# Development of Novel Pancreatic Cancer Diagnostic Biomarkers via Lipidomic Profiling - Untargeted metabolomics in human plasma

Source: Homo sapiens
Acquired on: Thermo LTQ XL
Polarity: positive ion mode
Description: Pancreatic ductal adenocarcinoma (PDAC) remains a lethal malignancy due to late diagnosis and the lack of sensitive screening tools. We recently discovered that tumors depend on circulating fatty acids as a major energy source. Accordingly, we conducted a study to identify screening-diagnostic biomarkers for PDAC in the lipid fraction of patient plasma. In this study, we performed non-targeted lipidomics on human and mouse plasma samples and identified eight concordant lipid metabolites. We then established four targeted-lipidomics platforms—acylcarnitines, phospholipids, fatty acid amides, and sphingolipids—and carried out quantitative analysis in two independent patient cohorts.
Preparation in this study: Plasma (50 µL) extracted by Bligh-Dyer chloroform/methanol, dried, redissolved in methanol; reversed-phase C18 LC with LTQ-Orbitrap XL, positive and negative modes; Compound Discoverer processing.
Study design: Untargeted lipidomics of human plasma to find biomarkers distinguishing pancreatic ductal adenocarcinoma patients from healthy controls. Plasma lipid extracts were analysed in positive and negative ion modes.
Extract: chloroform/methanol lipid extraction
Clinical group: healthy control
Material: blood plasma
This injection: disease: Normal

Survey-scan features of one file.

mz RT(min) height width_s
185.116 0.19 4.1e5 5
185.116 0.44 3.7e5 7
199.168 0.75 4.7e5 20
149.022 0.77 6.0e5 48
191.022 0.77 4.7e5 43
121.121 1.01 4.0e7 25
115.247 1.02 6.0e5 3
145.859 1.02 5.3e5 3
62.068 1.03 5.1e5 4
185.116 1.05 4.1e5 12
199.168 1.05 6.1e5 5
138.906 1.09 1.5e6 2
140.903 1.09 9.7e5 2
162.112 1.09 2.4e6 3
80.947 1.09 1.9e6 6
114.066 1.10 1.3e6 12
96.921 1.10 1.0e6 3
203.052 1.11 8.8e6 12
136.047 1.13 1.4e6 7
116.070 1.13 1.3e6 11
140.067 1.15 1.6e6 9
83.046 1.17 7.8e6 13
219.025 1.21 3.7e6 12
90.976 1.21 3.6e6 11
158.963 1.21 3.4e6 9
118.086 1.21 3.4e6 16
281.171 1.21 3.0e6 17
301.140 1.21 2.9e6 16
226.950 1.21 2.8e6 9
106.950 1.21 1.2e6 7
242.924 1.22 1.3e6 7
174.937 1.25 8.4e5 2
135.002 1.27 1.2e6 6
157.083 1.29 2.0e6 17
414.214 1.31 1.0e6 7
132.101 1.32 7.8e6 16
166.085 1.32 2.6e6 12
245.135 1.36 2.0e6 3
145.016 1.39 1.3e6 95
205.074 1.40 1.5e6 91
229.140 1.49 3.6e6 5
207.158 1.50 3.4e6 5
224.185 1.50 1.1e6 2
163.132 1.50 1.0e6 2
359.202 1.53 2.3e6 5
391.228 1.53 1.8e6 4
61.064 1.58 1.2e7 137
104.114 1.58 1.1e6 161
103.111 1.63 1.6e7 169
122.125 1.63 2.5e6 150
405.244 1.65 9.7e5 3
373.218 1.65 8.1e5 3
121.122 1.69 3.3e7 40
79.075 1.69 3.4e6 165
376.258 1.74 4.0e7 9
398.239 1.74 9.5e6 29
393.284 1.77 2.4e7 15
399.243 1.77 2.2e6 26
286.142 1.97 7.9e6 8
308.124 1.97 6.2e5 4
432.236 2.13 3.2e6 8
415.210 2.13 1.5e6 8
437.191 2.13 1.2e6 8
83.046 2.23 4.7e5 4
121.122 2.24 3.0e7 14
260.236 2.26 3.8e6 7
358.200 2.29 5.5e5 5
121.122 2.37 3.3e7 88
135.101 2.37 1.3e6 144
157.083 2.37 8.7e5 59
83.046 2.37 5.1e5 7
312.158 2.40 7.2e5 6
189.096 2.42 4.3e5 4
199.168 2.46 6.4e5 41
83.046 2.62 5.2e5 10
274.273 2.66 6.5e5 6
280.161 2.79 8.5e5 28
290.283 2.80 7.9e5 9
288.288 2.82 4.0e6 9
259.189 2.91 1.5e7 8
281.171 2.91 5.9e6 8
276.216 2.91 1.3e6 6
313.142 2.91 1.3e6 6
185.116 2.91 1.2e6 7
260.236 2.94 4.0e6 5
149.023 2.95 2.2e6 8
279.158 2.98 1.0e7 7
301.140 2.98 5.9e6 7
205.085 2.98 2.6e6 8
393.310 3.09 3.1e7 6
288.288 3.09 2.5e6 7
415.291 3.09 2.3e6 6
290.283 3.14 4.7e6 7
205.084 3.17 1.1e6 34
352.305 3.19 9.4e5 4
205.082 3.20 1.3e6 11
260.192 3.21 7.2e5 8
273.205 3.26 1.0e6 3
199.168 3.29 7.7e6 6
304.247 3.29 4.5e6 6
